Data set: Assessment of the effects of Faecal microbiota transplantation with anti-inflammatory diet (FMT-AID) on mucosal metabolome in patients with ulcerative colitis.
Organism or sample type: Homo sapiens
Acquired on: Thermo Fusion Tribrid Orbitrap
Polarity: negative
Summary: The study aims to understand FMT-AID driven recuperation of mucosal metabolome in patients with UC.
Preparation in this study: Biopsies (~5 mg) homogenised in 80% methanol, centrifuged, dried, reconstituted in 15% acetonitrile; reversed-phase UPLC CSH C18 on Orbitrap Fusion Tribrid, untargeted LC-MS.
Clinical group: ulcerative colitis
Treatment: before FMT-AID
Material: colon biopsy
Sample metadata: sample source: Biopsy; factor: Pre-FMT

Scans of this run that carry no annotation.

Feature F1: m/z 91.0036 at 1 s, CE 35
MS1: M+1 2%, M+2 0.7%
55.685 (897), 56.540 (885), 57.381 (882), 68.721 (895), 70.563 (850), 73.578 (910), 79.500 (999), 86.671 (840), 86.711 (873), 89.378 (931)

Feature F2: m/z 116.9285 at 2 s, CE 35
73.029 (47), 99.925 (999), 116.928 (982)

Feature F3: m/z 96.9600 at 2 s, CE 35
78.959 (149), 79.957 (348), 96.960 (999)

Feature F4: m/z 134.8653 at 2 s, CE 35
64.997 (12), 92.025 (54), 92.070 (14), 134.865 (999)

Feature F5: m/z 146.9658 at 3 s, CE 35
100.932 (95), 102.948 (999), 118.966 (84), 129.837 (89), 130.097 (78), 146.965 (165)

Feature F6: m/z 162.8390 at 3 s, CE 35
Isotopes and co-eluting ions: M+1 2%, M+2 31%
54.110 (18), 58.535 (16), 61.801 (16), 74.953 (19), 80.366 (16), 80.536 (17), 110.591 (14), 162.838 (999)

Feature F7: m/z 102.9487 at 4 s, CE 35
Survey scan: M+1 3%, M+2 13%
66.730 (762), 71.142 (999), 75.444 (807)

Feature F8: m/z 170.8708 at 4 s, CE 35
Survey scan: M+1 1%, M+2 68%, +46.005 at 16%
125.872 (56), 126.880 (999)

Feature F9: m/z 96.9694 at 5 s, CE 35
78.959 (393), 79.957 (999)

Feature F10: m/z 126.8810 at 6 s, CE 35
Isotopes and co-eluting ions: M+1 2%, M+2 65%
50.362 (851), 50.471 (893), 89.207 (867), 117.531 (863), 122.196 (999)

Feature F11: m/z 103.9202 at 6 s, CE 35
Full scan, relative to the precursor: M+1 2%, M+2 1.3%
51.612 (197), 52.605 (231), 72.710 (225), 75.543 (212), 103.920 (999)

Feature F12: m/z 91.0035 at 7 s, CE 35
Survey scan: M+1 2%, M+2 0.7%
69.078 (999), 71.642 (883), 81.143 (930), 84.227 (901), 85.634 (893)
